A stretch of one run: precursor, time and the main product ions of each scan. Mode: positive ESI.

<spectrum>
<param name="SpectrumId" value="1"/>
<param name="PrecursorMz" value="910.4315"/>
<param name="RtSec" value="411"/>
<mzs>910.4329 798.3494 797.3483 411.1851 384.2324 383.2268 360.1653 244.1309 229.1547 203.1012</mzs>
<intensities>1.000 0.087 0.080 0.028 0.051 0.102 0.029 0.070 0.056 0.037</intensities>
</spectrum>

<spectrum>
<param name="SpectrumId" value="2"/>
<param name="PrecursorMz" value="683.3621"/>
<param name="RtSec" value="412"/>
<mzs>356.1904 355.1846 353.2327 329.1830 327.1899 242.0997 231.1154 230.1126 213.0851 133.0598</mzs>
<intensities>0.023 0.116 0.019 0.019 0.036 0.016 0.118 1.000 0.102 0.035</intensities>
</spectrum>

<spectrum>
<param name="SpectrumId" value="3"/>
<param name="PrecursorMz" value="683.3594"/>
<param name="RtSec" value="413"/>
<mzs>355.1836 353.2278 329.1811 327.1953 244.1328 231.1150 230.1127 229.1555 213.0855 133.0591</mzs>
<intensities>0.088 0.045 0.023 0.049 0.026 0.113 1.000 0.026 0.171 0.046</intensities>
</spectrum>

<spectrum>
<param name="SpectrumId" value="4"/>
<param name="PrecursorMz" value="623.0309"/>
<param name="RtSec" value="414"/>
<mzs>623.0322 558.0167 540.0060 477.9884 475.9923 455.9862 415.9705 413.9758 393.9694 228.1327</mzs>
<intensities>1.000 0.329 0.978 0.354 0.175 0.255 0.196 0.152 0.177 0.092</intensities>
</spectrum>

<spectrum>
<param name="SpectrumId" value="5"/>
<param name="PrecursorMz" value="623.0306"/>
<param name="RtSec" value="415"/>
<mzs>623.0320 558.0150 540.0060 477.9900 475.9955 455.9886 415.9705 413.9754 393.9687 228.1334</mzs>
<intensities>0.879 0.351 1.000 0.453 0.216 0.172 0.166 0.173 0.260 0.147</intensities>
</spectrum>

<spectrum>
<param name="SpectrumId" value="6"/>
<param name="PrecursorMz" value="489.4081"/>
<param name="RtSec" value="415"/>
<mzs>489.4083 471.3902 446.3507 445.3504 444.3495 426.3355 229.1487 215.0793 211.1059 197.1307</mzs>
<intensities>0.350 0.032 0.074 0.415 1.000 0.066 0.036 0.049 0.030 0.028</intensities>
</spectrum>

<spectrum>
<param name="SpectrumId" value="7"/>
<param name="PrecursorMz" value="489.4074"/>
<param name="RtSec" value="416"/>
<mzs>489.4053 471.3872 446.3480 445.3540 444.3497 426.3412 369.2831 279.1320 227.0845 120.0790</mzs>
<intensities>0.372 0.022 0.101 0.199 1.000 0.089 0.038 0.022 0.022 0.039</intensities>
</spectrum>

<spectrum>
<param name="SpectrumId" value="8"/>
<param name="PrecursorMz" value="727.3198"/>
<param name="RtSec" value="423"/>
<mzs>441.2493 440.2508 354.1650 328.2220 244.1302 230.1560 229.1537 215.1400 212.1011 211.1394</mzs>
<intensities>0.099 0.240 0.076 0.104 0.259 0.101 1.000 0.088 0.115 0.093</intensities>
</spectrum>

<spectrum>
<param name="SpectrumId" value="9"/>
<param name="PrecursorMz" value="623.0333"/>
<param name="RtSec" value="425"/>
<mzs>623.0311 558.0145 540.0052 477.9888 475.9912 455.9870 415.9716 413.9749 393.9690 331.9535</mzs>
<intensities>1.000 0.286 0.937 0.394 0.195 0.171 0.131 0.128 0.223 0.133</intensities>
</spectrum>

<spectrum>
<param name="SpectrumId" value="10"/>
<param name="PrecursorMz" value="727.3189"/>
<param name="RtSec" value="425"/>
<mzs>483.2165 440.2506 423.2234 326.2151 245.1143 244.1283 230.1587 230.1133 229.1533 212.1015</mzs>
<intensities>0.064 0.228 0.079 0.090 0.069 0.076 0.148 0.109 1.000 0.149</intensities>
</spectrum>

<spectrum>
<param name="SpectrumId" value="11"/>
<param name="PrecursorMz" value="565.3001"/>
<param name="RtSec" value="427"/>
<mzs>563.3781 468.2408 446.2093 339.2028 231.1157 230.1133 226.1166 221.0924 213.0886 193.0969</mzs>
<intensities>0.167 0.158 0.151 0.123 0.151 1.000 0.342 0.518 0.218 0.811</intensities>
</spectrum>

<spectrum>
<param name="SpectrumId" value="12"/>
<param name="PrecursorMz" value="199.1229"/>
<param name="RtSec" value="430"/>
<mzs>199.1204 184.0972 183.0866 167.0727 160.0780 143.0740 139.0847 129.0673 121.0777 115.0568</mzs>
<intensities>1.000 0.193 0.182 0.172 0.080 0.138 0.130 0.140 0.104 0.123</intensities>
</spectrum>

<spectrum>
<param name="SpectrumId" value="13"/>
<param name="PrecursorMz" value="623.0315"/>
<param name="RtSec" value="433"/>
<mzs>623.0317 558.0159 540.0056 477.9900 475.9915 455.9871 415.9701 393.9704 351.9567 331.9552</mzs>
<intensities>1.000 0.359 0.982 0.374 0.234 0.228 0.146 0.296 0.115 0.126</intensities>
</spectrum>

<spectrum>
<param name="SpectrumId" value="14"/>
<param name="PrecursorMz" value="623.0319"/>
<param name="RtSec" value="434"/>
<mzs>623.0321 558.0154 540.0071 477.9896 475.9923 455.9853 415.9707 413.9765 393.9691 331.9526</mzs>
<intensities>0.888 0.327 1.000 0.449 0.233 0.177 0.169 0.215 0.231 0.111</intensities>
</spectrum>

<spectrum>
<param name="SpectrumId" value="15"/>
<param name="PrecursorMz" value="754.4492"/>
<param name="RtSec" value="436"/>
<mzs>440.2490 412.2585 316.2101 315.2062 288.2115 287.2137 245.1301 244.1282 188.1424 174.1281</mzs>
<intensities>0.137 0.154 0.089 0.485 0.080 0.325 0.140 1.000 0.085 0.136</intensities>
</spectrum>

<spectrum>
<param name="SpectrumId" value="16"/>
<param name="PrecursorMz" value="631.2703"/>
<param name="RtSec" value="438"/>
<mzs>283.1434 276.1148 258.1080 241.0820 230.1004 229.1557 229.0955 184.0756 183.0905 147.0781</mzs>
<intensities>0.072 0.072 0.111 0.202 0.152 0.113 1.000 0.162 0.120 0.088</intensities>
</spectrum>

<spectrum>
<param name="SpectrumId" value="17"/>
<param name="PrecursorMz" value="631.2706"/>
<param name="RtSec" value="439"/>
<mzs>328.1598 283.1444 258.1045 241.0790 240.0960 230.0990 229.0968 184.0763 183.0896 147.0746</mzs>
<intensities>0.059 0.073 0.157 0.145 0.070 0.182 1.000 0.255 0.172 0.147</intensities>
</spectrum>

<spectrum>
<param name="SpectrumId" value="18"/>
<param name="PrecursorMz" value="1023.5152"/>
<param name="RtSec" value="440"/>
<mzs>1023.5139 827.4340 384.2313 383.2290 274.0863 245.1134 244.1279 230.1133 229.1548 204.0860</mzs>
<intensities>1.000 0.109 0.105 0.156 0.126 0.281 0.142 0.146 0.118 0.102</intensities>
</spectrum>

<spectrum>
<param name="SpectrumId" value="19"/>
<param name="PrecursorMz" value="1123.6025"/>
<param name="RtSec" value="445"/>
<mzs>653.3772 652.3682 583.3215 540.2885 539.2885 511.2838 472.2377 392.2182 344.1817 295.1637</mzs>
<intensities>0.443 0.770 0.631 0.362 1.000 0.303 0.346 0.490 0.752 0.393</intensities>
</spectrum>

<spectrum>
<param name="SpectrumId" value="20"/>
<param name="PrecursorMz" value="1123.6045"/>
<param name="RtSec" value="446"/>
<mzs>653.3756 652.3687 583.3269 540.2906 539.2863 511.2925 472.2361 392.2150 344.1836 295.1639</mzs>
<intensities>0.292 0.564 0.538 0.354 1.000 0.348 0.378 0.514 0.716 0.656</intensities>
</spectrum>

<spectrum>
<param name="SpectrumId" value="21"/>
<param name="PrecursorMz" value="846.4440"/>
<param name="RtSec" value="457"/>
<mzs>437.1937 417.2165 416.2126 415.2116 282.1413 281.1371 147.0655 135.0799 120.0873 119.0853</mzs>
<intensities>0.677 0.042 0.200 0.756 0.067 0.290 0.069 0.504 0.063 1.000</intensities>
</spectrum>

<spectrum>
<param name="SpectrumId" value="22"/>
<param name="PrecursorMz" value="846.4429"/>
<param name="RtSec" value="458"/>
<mzs>438.2000 437.1925 416.2175 415.2122 281.1389 229.1573 147.0660 135.0797 120.0893 119.0855</mzs>
<intensities>0.120 0.943 0.189 0.637 0.324 0.080 0.081 0.416 0.109 1.000</intensities>
</spectrum>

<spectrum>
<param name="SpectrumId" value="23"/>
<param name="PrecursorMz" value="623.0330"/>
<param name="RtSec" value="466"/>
<mzs>623.0333 558.0142 541.0084 540.0087 477.9907 475.9947 455.9917 413.9792 393.9677 331.9553</mzs>
<intensities>0.928 0.316 0.129 1.000 0.284 0.257 0.140 0.134 0.147 0.116</intensities>
</spectrum>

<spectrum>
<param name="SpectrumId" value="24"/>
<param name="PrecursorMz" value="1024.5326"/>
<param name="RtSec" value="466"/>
<mzs>653.3745 652.3707 583.3254 540.2903 539.2861 511.2907 392.2174 373.1716 295.1659 245.1126</mzs>
<intensities>0.201 0.629 0.595 0.256 1.000 0.370 0.685 0.211 0.702 0.624</intensities>
</spectrum>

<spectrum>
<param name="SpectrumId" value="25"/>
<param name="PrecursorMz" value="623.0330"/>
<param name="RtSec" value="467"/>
<mzs>623.0317 558.0139 540.0051 477.9869 475.9923 455.9874 415.9715 413.9753 393.9731 331.9537</mzs>
<intensities>1.000 0.379 0.957 0.405 0.223 0.204 0.177 0.188 0.213 0.158</intensities>
</spectrum>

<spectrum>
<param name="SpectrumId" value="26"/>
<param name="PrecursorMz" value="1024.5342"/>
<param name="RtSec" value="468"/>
<mzs>653.3737 652.3674 583.3222 540.2842 539.2816 511.2887 392.2170 373.1678 295.1655 245.1119</mzs>
<intensities>0.283 0.589 0.607 0.283 1.000 0.469 0.950 0.261 0.729 0.632</intensities>
</spectrum>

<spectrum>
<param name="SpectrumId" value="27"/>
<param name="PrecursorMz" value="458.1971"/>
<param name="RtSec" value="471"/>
<mzs>407.2434 327.0952 230.1541 229.1532 213.0675 211.0882 202.0573 189.0693 185.0655 140.0662</mzs>
<intensities>0.131 0.069 0.110 1.000 0.105 0.072 0.161 0.070 0.068 0.070</intensities>
</spectrum>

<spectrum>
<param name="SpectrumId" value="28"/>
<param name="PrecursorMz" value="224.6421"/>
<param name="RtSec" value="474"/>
<mzs>221.0528 217.0580 209.0245 207.0311 206.0684 197.0217 181.1382 141.9337 135.1160 116.9739</mzs>
<intensities>0.584 0.347 0.334 1.000 0.365 0.400 0.315 0.300 0.309 0.600</intensities>
</spectrum>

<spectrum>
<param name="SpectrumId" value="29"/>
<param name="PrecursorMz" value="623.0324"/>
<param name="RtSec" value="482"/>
<mzs>623.0317 558.0174 540.0045 477.9885 475.9933 455.9882 415.9714 413.9757 393.9701 351.9590</mzs>
<intensities>0.996 0.311 1.000 0.459 0.270 0.200 0.158 0.200 0.205 0.150</intensities>
</spectrum>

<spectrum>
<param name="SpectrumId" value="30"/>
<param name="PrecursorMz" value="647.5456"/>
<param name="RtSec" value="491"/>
<mzs>395.2626 339.2539 337.2306 335.2184 333.1995 321.2406 319.2253 192.9868 174.9725 158.9798</mzs>
<intensities>0.562 0.144 0.213 0.383 0.248 0.250 0.193 0.222 1.000 0.366</intensities>
</spectrum>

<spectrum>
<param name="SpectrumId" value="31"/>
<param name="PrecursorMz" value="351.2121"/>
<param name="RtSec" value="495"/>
<mzs>306.1424 232.0952 221.0793 191.1594 190.1588 186.0969 134.0995 130.0606 120.0805 114.0389</mzs>
<intensities>0.107 0.118 0.152 0.199 1.000 0.092 0.140 0.217 0.108 0.091</intensities>
</spectrum>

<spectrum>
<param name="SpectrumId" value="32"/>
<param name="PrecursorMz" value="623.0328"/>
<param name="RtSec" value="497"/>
<mzs>623.0330 558.0165 540.0076 477.9879 475.9912 455.9848 415.9715 413.9785 393.9684 331.9517</mzs>
<intensities>1.000 0.284 1.000 0.389 0.247 0.164 0.198 0.152 0.197 0.179</intensities>
</spectrum>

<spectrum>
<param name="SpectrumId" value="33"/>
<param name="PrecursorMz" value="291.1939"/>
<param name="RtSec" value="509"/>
<mzs>223.1550 221.1180 204.0692 201.1037 166.0843 158.0602 130.0653 121.0838 120.0795 110.0739</mzs>
<intensities>0.045 0.068 0.049 0.055 0.149 0.105 0.071 0.097 1.000 0.103</intensities>
</spectrum>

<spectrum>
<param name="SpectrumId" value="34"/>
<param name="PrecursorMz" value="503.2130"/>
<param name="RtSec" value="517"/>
<mzs>461.2735 257.0928 231.1083 230.1012 229.0960 185.1056 185.0782 184.0756 183.0923 159.0898</mzs>
<intensities>0.084 0.050 0.060 0.108 1.000 0.048 0.075 0.549 0.123 0.082</intensities>
</spectrum>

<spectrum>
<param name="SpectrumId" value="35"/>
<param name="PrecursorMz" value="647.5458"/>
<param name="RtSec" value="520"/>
<mzs>647.5361 395.2592 377.2465 335.2160 321.2392 319.2235 192.9816 175.9730 174.9722 158.9765</mzs>
<intensities>0.182 0.459 0.174 0.165 0.222 0.221 0.265 0.178 1.000 0.329</intensities>
</spectrum>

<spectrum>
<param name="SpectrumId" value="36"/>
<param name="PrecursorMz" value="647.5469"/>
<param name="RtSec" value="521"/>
<mzs>396.2699 395.2630 335.2161 321.2367 192.9841 176.9688 174.9730 158.9778 142.9804 140.9660</mzs>
<intensities>0.281 1.000 0.360 0.197 0.516 0.210 0.943 0.861 0.208 0.233</intensities>
</spectrum>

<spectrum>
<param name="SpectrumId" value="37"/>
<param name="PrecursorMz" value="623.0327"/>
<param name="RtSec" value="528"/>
<mzs>623.0329 558.0145 540.0058 477.9881 475.9915 455.9870 415.9710 413.9764 393.9687 331.9508</mzs>
<intensities>0.899 0.347 1.000 0.330 0.221 0.156 0.132 0.124 0.173 0.111</intensities>
</spectrum>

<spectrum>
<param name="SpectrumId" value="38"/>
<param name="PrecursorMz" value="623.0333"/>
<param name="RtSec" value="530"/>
<mzs>623.0311 558.0146 541.0041 540.0063 477.9871 475.9924 455.9877 415.9691 413.9794 393.9683</mzs>
<intensities>1.000 0.344 0.119 0.978 0.371 0.233 0.190 0.147 0.128 0.272</intensities>
</spectrum>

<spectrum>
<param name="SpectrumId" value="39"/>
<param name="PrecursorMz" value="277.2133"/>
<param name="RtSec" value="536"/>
<mzs>235.1665 219.0539 203.0824 179.1055 167.0289 149.0236 121.0272 116.9732 95.0458 95.0324</mzs>
<intensities>0.069 0.101 0.069 0.067 0.061 1.000 0.073 0.095 0.092 0.072</intensities>
</spectrum>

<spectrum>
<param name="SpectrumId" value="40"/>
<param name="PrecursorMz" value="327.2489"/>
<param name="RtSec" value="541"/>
<mzs>327.2489 325.3088 315.1781 275.1446 262.1579 207.1233 185.0753 165.0722 153.1175 109.1003</mzs>
<intensities>1.000 0.161 0.109 0.164 0.076 0.075 0.089 0.076 0.072 0.070</intensities>
</spectrum>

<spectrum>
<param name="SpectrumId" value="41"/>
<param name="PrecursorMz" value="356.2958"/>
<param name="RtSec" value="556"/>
<mzs>337.2063 245.1004 243.1716 151.0810 149.0620 133.0673 120.0533 119.0521 115.0548 96.9976</mzs>
<intensities>0.231 0.273 0.209 0.413 0.481 0.900 0.211 1.000 0.325 0.464</intensities>
</spectrum>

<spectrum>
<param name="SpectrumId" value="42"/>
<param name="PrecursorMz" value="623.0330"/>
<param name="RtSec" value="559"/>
<mzs>623.0322 558.0156 540.0062 477.9889 475.9944 455.9867 415.9710 413.9759 393.9684 331.9520</mzs>
<intensities>0.985 0.399 1.000 0.452 0.224 0.207 0.136 0.242 0.261 0.131</intensities>
</spectrum>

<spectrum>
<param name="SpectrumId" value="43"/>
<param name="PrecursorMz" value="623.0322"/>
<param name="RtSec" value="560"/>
<mzs>623.0320 558.0173 540.0049 477.9893 475.9941 455.9876 415.9693 413.9781 393.9702 331.9544</mzs>
<intensities>0.945 0.360 1.000 0.357 0.223 0.225 0.149 0.133 0.280 0.154</intensities>
</spectrum>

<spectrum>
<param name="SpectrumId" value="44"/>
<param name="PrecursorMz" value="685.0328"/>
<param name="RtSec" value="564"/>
<mzs>518.3937 370.7687 370.2655 362.2591 361.7603 361.2601 355.2645 352.2532 177.1124 133.0838</mzs>
<intensities>0.201 0.529 0.976 0.421 0.304 1.000 0.427 0.361 0.282 0.309</intensities>
</spectrum>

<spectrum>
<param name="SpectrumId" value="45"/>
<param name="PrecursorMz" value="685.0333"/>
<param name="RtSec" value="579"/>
<mzs>518.8954 371.2698 370.7677 370.2636 362.2613 361.7630 361.2612 355.2664 352.7611 352.2532</mzs>
<intensities>0.170 0.183 0.694 0.819 0.127 0.435 1.000 0.370 0.141 0.439</intensities>
</spectrum>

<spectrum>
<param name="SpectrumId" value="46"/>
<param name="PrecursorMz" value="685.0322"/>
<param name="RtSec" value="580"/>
<mzs>518.3928 372.7704 371.2640 370.7666 370.2646 362.2591 361.7614 361.2600 355.2665 352.2554</mzs>
<intensities>0.115 0.117 0.284 0.402 1.000 0.145 0.292 0.809 0.217 0.204</intensities>
</spectrum>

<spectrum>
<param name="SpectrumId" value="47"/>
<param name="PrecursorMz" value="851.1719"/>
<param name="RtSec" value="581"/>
<mzs>527.8942 527.3964 519.8912 519.3943 518.8950 518.3953 370.7666 370.2647 361.7624 361.2603</mzs>
<intensities>0.271 0.444 0.246 0.381 0.712 0.856 0.587 1.000 0.288 0.798</intensities>
</spectrum>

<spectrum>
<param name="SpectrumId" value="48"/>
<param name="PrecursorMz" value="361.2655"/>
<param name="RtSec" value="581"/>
<mzs>361.2683 359.2393 317.2028 315.1378 303.1811 271.1105 238.9904 165.0478 159.0669 133.1041</mzs>
<intensities>1.000 0.483 0.062 0.074 0.089 0.060 0.060 0.078 0.060 0.087</intensities>
</spectrum>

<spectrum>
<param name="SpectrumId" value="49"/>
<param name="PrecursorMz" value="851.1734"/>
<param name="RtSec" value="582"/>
<mzs>527.8976 527.3997 519.3931 518.8943 518.3929 370.7665 370.2657 362.2618 361.7593 361.2605</mzs>
<intensities>0.312 0.363 0.480 0.720 0.904 0.583 1.000 0.187 0.356 0.764</intensities>
</spectrum>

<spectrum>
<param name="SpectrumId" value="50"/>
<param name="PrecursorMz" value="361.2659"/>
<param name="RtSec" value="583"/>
<mzs>361.2697 359.2373 313.2066 303.2078 293.0876 249.1267 227.0520 187.0154 149.0210 133.9724</mzs>
<intensities>1.000 0.452 0.054 0.048 0.060 0.049 0.067 0.048 0.060 0.067</intensities>
</spectrum>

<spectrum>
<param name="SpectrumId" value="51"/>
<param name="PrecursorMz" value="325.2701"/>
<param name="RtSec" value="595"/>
<mzs>325.2710 323.1927 277.0954 252.0852 251.0800 233.0683 207.0525 183.0770 181.0364 163.0285</mzs>
<intensities>1.000 0.056 0.060 0.055 0.156 0.072 0.068 0.052 0.069 0.056</intensities>
</spectrum>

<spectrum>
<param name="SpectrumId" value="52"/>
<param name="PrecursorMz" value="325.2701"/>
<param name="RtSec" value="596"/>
<mzs>325.2714 323.1948 317.2023 280.1594 278.0944 277.0955 251.0805 233.0673 207.0529 109.0421</mzs>
<intensities>1.000 0.059 0.060 0.066 0.057 0.121 0.213 0.054 0.139 0.055</intensities>
</spectrum>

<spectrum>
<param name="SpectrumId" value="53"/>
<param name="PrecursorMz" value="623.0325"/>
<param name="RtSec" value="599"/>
<mzs>623.0316 558.0153 541.0062 540.0064 477.9876 475.9932 455.9869 415.9675 413.9758 393.9694</mzs>
<intensities>0.964 0.305 0.129 1.000 0.458 0.220 0.204 0.130 0.170 0.208</intensities>
</spectrum>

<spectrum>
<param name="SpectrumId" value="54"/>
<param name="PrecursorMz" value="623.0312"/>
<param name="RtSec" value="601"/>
<mzs>623.0347 558.0156 541.0050 540.0053 477.9874 475.9894 455.9890 413.9760 393.9699 331.9553</mzs>
<intensities>0.988 0.382 0.130 1.000 0.357 0.216 0.210 0.128 0.266 0.131</intensities>
</spectrum>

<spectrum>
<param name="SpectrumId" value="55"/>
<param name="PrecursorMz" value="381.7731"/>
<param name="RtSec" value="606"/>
<mzs>379.2404 337.2280 336.2258 336.1552 331.2145 317.1967 291.1662 236.1266 234.1183 180.0992</mzs>
<intensities>0.299 0.270 1.000 0.260 0.307 0.277 0.844 0.191 0.229 0.248</intensities>
</spectrum>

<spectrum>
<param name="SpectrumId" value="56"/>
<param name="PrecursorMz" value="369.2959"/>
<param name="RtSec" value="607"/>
<mzs>369.2973 367.2780 353.2217 303.0244 299.0663 285.0114 283.0272 268.9802 266.9985 225.0326</mzs>
<intensities>1.000 0.082 0.036 0.058 0.052 0.230 0.040 0.047 0.038 0.042</intensities>
</spectrum>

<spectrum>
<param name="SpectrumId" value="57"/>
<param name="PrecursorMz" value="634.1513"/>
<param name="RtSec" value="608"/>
<mzs>634.1498 358.0701 357.0667 356.0739 301.0609 285.0089 226.0446 225.0616 225.0453 223.0651</mzs>
<intensities>1.000 0.383 0.554 0.359 0.416 0.241 0.222 0.336 0.283 0.421</intensities>
</spectrum>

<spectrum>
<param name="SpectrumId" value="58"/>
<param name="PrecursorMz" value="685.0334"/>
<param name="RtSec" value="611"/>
<mzs>518.3927 381.7723 372.7658 371.2643 370.7672 370.2648 361.7616 361.2586 352.7541 352.2542</mzs>
<intensities>0.141 0.163 0.129 0.223 0.577 1.000 0.495 0.912 0.155 0.403</intensities>
</spectrum>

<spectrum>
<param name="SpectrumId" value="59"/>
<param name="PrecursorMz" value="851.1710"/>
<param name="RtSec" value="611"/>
<mzs>527.9027 527.3991 519.3978 518.8926 518.3934 371.2666 370.7662 370.2658 361.7610 361.2607</mzs>
<intensities>0.308 0.442 0.389 0.624 0.721 0.217 0.494 1.000 0.353 0.743</intensities>
</spectrum>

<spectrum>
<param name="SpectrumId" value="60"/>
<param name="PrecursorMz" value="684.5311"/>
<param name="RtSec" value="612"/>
<mzs>608.3903 518.3948 372.7618 371.2643 370.7667 370.2653 361.7617 361.2616 352.7520 352.2584</mzs>
<intensities>0.119 0.160 0.104 0.189 0.432 1.000 0.417 0.527 0.113 0.190</intensities>
</spectrum>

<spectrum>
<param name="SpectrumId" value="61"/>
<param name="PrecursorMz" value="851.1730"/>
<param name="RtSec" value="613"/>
<mzs>527.8998 527.4015 519.3918 518.8979 518.3936 371.2640 370.7672 370.2652 361.7606 361.2591</mzs>
<intensities>0.423 0.415 0.298 0.648 0.999 0.246 0.657 1.000 0.311 0.772</intensities>
</spectrum>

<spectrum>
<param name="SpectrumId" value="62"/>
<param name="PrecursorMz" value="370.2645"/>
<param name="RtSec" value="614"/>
<mzs>368.4248 324.2292 305.1339 303.0152 257.0529 236.1384 222.1366 213.0089 162.0399 97.0011</mzs>
<intensities>1.000 0.249 0.270 0.294 0.231 0.241 0.252 0.241 0.265 0.231</intensities>
</spectrum>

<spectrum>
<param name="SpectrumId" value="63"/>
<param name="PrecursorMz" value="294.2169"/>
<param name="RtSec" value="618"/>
<mzs>294.2142 252.1290 249.1576 247.1432 237.1239 221.1626 154.0202 137.0678 134.0974 125.0724</mzs>
<intensities>0.384 0.103 1.000 0.171 0.127 0.313 0.099 0.234 0.102 0.320</intensities>
</spectrum>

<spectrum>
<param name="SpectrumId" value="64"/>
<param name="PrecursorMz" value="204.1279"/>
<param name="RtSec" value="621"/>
<mzs>189.0454 188.0426 188.0110 172.9800 170.0812 164.0371 163.0325 159.0912 133.9734 97.9908</mzs>
<intensities>0.382 0.800 0.434 0.442 0.430 0.398 1.000 0.386 0.853 0.554</intensities>
</spectrum>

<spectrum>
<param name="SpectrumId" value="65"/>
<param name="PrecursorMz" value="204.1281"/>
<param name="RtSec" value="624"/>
<mzs>202.1409 186.1079 174.0984 172.1100 158.1158 149.0628 144.0753 139.0389 134.9281 97.9882</mzs>
<intensities>0.453 0.624 0.618 0.788 0.665 0.477 0.506 0.459 0.489 1.000</intensities>
</spectrum>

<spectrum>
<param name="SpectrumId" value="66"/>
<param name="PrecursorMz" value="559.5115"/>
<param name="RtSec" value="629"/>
<mzs>559.5150 557.4456 557.3333 557.2828 518.2736 513.2316 407.2450 377.1647 339.2207 283.0227</mzs>
<intensities>1.000 0.028 0.030 0.044 0.039 0.044 0.030 0.046 0.046 0.033</intensities>
</spectrum>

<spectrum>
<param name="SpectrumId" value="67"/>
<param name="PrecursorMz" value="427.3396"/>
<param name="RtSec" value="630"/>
<mzs>427.3375 425.2798 357.2279 329.1690 324.3221 251.1212 249.1551 235.0555 182.1186 171.0137</mzs>
<intensities>1.000 0.029 0.032 0.030 0.050 0.032 0.028 0.031 0.031 0.118</intensities>
</spectrum>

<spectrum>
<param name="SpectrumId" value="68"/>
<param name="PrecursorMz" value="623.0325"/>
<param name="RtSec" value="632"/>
<mzs>623.0297 558.0184 540.0060 477.9852 475.9894 455.9843 415.9668 413.9803 393.9700 331.9589</mzs>
<intensities>1.000 0.311 0.823 0.368 0.196 0.129 0.121 0.100 0.182 0.102</intensities>
</spectrum>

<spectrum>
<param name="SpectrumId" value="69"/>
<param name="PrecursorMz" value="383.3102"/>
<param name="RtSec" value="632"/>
<mzs>383.3099 381.2862 336.2278 332.2205 331.2173 313.2030 291.1699 236.1283 234.1150 225.1575</mzs>
<intensities>1.000 0.285 0.239 0.070 0.163 0.070 0.336 0.081 0.176 0.074</intensities>
</spectrum>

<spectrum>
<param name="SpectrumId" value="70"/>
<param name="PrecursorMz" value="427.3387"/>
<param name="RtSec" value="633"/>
<mzs>427.3332 425.2792 371.7393 357.2223 341.2299 232.9953 190.0467 171.0116 155.0191 98.0975</mzs>
<intensities>1.000 0.118 0.066 0.099 0.071 0.065 0.073 0.169 0.093 0.062</intensities>
</spectrum>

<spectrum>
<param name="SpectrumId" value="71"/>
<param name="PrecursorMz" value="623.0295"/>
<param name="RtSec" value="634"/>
<mzs>623.0319 558.0128 540.0054 477.9921 475.9912 455.9838 415.9703 413.9788 393.9689 351.9611</mzs>
<intensities>0.929 0.308 1.000 0.316 0.107 0.210 0.099 0.098 0.255 0.115</intensities>
</spectrum>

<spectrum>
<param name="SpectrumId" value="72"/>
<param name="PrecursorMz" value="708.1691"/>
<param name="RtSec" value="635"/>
<mzs>708.1677 361.0236 360.0269 358.0714 357.0687 356.0690 355.0662 301.0601 300.0610 299.0605</mzs>
<intensities>1.000 0.207 0.204 0.202 0.355 0.260 0.237 0.221 0.175 0.229</intensities>
</spectrum>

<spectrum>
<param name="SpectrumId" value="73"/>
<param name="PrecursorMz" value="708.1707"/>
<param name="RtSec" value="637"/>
<mzs>708.1691 360.0278 359.0333 357.0704 356.0700 301.0609 300.0590 299.0602 225.0589 224.0591</mzs>
<intensities>1.000 0.258 0.269 0.329 0.248 0.290 0.356 0.329 0.268 0.263</intensities>
</spectrum>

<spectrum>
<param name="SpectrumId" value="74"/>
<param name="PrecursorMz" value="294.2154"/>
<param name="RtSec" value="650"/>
<mzs>294.2174 250.1594 249.1602 247.1429 221.1618 154.0167 137.0704 134.0977 134.0145 125.0696</mzs>
<intensities>0.526 0.158 1.000 0.529 0.369 0.134 0.295 0.135 0.145 0.269</intensities>
</spectrum>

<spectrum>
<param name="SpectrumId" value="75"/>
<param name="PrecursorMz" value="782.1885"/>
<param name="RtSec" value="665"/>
<mzs>782.1895 373.0945 361.0234 360.0274 357.0660 356.0685 355.0681 301.0609 299.0635 223.0656</mzs>
<intensities>1.000 0.230 0.263 0.219 0.396 0.301 0.351 0.315 0.393 0.279</intensities>
</spectrum>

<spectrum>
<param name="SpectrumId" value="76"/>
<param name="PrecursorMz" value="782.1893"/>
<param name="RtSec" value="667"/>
<mzs>782.1866 361.0300 359.0302 358.0645 357.0665 356.0691 355.0684 301.0578 300.0630 299.0583</mzs>
<intensities>1.000 0.219 0.180 0.210 0.541 0.353 0.349 0.344 0.186 0.368</intensities>
</spectrum>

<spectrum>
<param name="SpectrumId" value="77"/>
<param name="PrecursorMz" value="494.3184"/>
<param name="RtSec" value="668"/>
<mzs>421.2325 366.1626 365.1642 310.1044 309.1046 271.0506 254.0509 253.0404 238.9879 147.1088</mzs>
<intensities>0.176 0.187 0.704 0.152 1.000 0.096 0.090 0.858 0.073 0.101</intensities>
</spectrum>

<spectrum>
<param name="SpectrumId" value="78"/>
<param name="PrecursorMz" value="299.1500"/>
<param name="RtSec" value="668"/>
<mzs>297.1977 240.2328 234.9614 209.0479 207.0334 161.0078 155.9816 148.1185 147.1158 141.9911</mzs>
<intensities>0.110 0.119 0.124 0.111 0.180 0.119 0.143 0.421 1.000 0.108</intensities>
</spectrum>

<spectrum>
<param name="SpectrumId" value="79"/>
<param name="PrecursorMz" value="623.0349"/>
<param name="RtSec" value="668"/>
<mzs>623.0328 558.0168 540.0073 477.9877 475.9899 455.9865 413.9727 393.9751 351.9581 331.9529</mzs>
<intensities>1.000 0.269 0.786 0.283 0.239 0.160 0.221 0.227 0.162 0.150</intensities>
</spectrum>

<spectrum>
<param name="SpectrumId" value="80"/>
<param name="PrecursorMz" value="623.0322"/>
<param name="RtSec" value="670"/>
<mzs>623.0335 558.0183 540.0045 478.9855 477.9868 475.9839 455.9817 415.9768 393.9663 291.9358</mzs>
<intensities>1.000 0.198 0.793 0.148 0.273 0.183 0.189 0.165 0.134 0.109</intensities>
</spectrum>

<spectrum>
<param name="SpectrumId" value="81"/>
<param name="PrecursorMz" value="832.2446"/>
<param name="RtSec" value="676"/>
<mzs>415.0343 373.0779 359.0315 357.0681 356.0727 355.0682 299.0612 240.0943 239.0941 225.0410</mzs>
<intensities>0.248 0.201 0.286 0.311 0.446 1.000 0.668 0.214 0.647 0.320</intensities>
</spectrum>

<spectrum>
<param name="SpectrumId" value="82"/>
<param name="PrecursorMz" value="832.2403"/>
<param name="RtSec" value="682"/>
<mzs>415.0350 359.0277 357.0655 356.0691 355.0698 300.0602 299.0614 239.0943 225.0442 167.0554</mzs>
<intensities>0.260 0.373 0.187 0.309 1.000 0.190 0.836 0.734 0.182 0.422</intensities>
</spectrum>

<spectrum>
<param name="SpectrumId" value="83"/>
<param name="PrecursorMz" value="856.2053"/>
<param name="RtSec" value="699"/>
<mzs>856.2072 361.0258 359.0303 358.0689 357.0702 356.0743 355.0667 299.0612 285.0089 223.0586</mzs>
<intensities>1.000 0.306 0.241 0.238 0.388 0.268 0.291 0.366 0.190 0.194</intensities>
</spectrum>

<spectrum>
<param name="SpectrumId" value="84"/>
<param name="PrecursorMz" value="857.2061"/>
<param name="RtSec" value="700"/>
<mzs>857.2092 855.2076 360.0252 358.0620 357.0662 356.0701 355.0673 301.0583 299.0615 287.0007</mzs>
<intensities>1.000 0.918 0.101 0.106 0.224 0.159 0.352 0.142 0.098 0.095</intensities>
</spectrum>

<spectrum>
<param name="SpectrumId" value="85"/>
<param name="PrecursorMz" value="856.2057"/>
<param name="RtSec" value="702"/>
<mzs>856.2021 361.0213 359.0433 358.0673 357.0704 356.0695 355.0689 301.0510 299.0582 223.0644</mzs>
<intensities>1.000 0.156 0.149 0.182 0.341 0.306 0.428 0.234 0.196 0.292</intensities>
</spectrum>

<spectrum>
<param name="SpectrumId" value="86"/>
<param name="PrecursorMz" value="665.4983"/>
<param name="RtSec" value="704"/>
<mzs>665.4973 409.2601 354.2273 353.2285 317.2136 313.2754 311.2954 200.9646 169.0625 134.0103</mzs>
<intensities>1.000 0.395 0.143 0.497 0.077 0.112 0.086 0.065 0.064 0.063</intensities>
</spectrum>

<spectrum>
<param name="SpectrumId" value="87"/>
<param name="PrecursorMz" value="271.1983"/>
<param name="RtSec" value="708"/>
<mzs>226.1522 225.1602 224.1290 207.1503 169.1099 169.0860 168.1030 167.1155 154.0188 140.1082</mzs>
<intensities>0.267 1.000 0.265 0.091 0.108 0.156 0.241 0.125 0.089 0.150</intensities>
</spectrum>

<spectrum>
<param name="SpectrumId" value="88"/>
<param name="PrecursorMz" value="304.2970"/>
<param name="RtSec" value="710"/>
<mzs>304.2968 280.1723 280.1123 275.1187 268.2969 256.8890 226.0838 212.2338 98.9766</mzs>
<intensities>1.000 0.056 0.057 0.055 0.058 0.059 0.070 0.147 0.072</intensities>
</spectrum>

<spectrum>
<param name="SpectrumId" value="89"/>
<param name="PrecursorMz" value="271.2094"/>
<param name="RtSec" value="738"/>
<mzs>226.1462 226.1077 225.1596 212.1245 207.1522 169.0880 168.0989 167.1174 140.1055 112.0768</mzs>
<intensities>0.325 0.085 1.000 0.099 0.185 0.199 0.488 0.153 0.175 0.127</intensities>
</spectrum>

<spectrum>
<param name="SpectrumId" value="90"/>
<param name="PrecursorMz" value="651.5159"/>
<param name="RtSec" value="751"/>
<mzs>651.5181 649.4186 507.1505 463.3925 401.1866 389.2495 309.2847 244.1260 215.0915 133.9783</mzs>
<intensities>1.000 0.063 0.054 0.053 0.060 0.064 0.061 0.075 0.050 0.052</intensities>
</spectrum>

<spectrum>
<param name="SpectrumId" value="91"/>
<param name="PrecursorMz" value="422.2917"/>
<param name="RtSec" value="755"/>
<mzs>412.3066 395.3048 394.2965 392.2789 381.2759 379.2190 377.2947 360.2637 321.1390 217.0410</mzs>
<intensities>0.164 0.269 1.000 0.079 0.054 0.069 0.081 0.054 0.088 0.058</intensities>
</spectrum>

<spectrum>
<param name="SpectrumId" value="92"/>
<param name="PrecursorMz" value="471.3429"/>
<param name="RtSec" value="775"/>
<mzs>471.3400 309.0690 271.1631 246.1549 245.1493 189.0142 153.1271 95.0857</mzs>
<intensities>0.182 0.046 0.065 0.194 1.000 0.062 0.047 0.045</intensities>
</spectrum>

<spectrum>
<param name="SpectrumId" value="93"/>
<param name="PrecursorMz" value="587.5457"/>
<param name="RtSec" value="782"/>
<mzs>587.5431 353.0341 251.0306 209.9752 125.0876</mzs>
<intensities>1.000 0.050 0.060 0.056 0.053</intensities>
</spectrum>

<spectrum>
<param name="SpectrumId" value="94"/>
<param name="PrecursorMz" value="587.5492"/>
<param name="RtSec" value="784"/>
<mzs>587.5523 520.2574 414.1052 263.0756 251.0336 217.0411 216.0989 177.0479 157.0212 111.0909</mzs>
<intensities>1.000 0.063 0.061 0.076 0.068 0.063 0.087 0.070 0.086 0.066</intensities>
</spectrum>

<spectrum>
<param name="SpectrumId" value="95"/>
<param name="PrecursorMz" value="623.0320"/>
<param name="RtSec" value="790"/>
<mzs>623.0328 558.0146 541.0107 540.0063 477.9883 475.9958 455.9856 413.9747 393.9681 331.9510</mzs>
<intensities>1.000 0.284 0.135 0.936 0.366 0.157 0.197 0.152 0.209 0.116</intensities>
</spectrum>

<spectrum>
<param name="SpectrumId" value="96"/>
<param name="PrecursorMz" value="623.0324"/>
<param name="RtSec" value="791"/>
<mzs>623.0314 558.0127 541.0058 540.0054 477.9875 475.9930 455.9872 415.9741 413.9750 393.9696</mzs>
<intensities>1.000 0.294 0.128 0.990 0.399 0.241 0.224 0.130 0.111 0.147</intensities>
</spectrum>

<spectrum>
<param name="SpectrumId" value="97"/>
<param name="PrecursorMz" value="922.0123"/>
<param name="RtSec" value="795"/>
<mzs>922.0125 786.7354 784.6466 738.7081 394.2524 323.1996 244.1276 230.1163 229.8997 229.1538</mzs>
<intensities>1.000 0.064 0.055 0.060 0.057 0.083 0.067 0.069 0.055 0.109</intensities>
</spectrum>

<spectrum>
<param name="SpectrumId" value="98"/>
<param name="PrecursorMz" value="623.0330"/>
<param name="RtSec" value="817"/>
<mzs>623.0337 558.0168 541.0095 540.0067 477.9893 475.9934 455.9875 415.9713 413.9770 393.9696</mzs>
<intensities>0.972 0.307 0.109 1.000 0.399 0.229 0.201 0.158 0.159 0.211</intensities>
</spectrum>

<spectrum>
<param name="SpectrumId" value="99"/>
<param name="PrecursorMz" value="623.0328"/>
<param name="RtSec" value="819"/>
<mzs>623.0319 558.0145 541.0116 540.0052 477.9891 475.9951 455.9872 415.9719 413.9744 393.9682</mzs>
<intensities>0.941 0.311 0.129 1.000 0.394 0.231 0.185 0.155 0.152 0.236</intensities>
</spectrum>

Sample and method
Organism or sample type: Cutibacterium acnes
MS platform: maXis
Preparation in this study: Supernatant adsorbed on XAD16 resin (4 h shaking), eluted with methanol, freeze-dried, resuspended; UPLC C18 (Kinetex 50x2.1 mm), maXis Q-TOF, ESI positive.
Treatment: monoculture
Strain: KPA171202
Material: culture supernatant XAD16 extract
Medium: BHI liquid medium
Method: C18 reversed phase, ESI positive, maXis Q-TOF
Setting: anaerobic culture
Project: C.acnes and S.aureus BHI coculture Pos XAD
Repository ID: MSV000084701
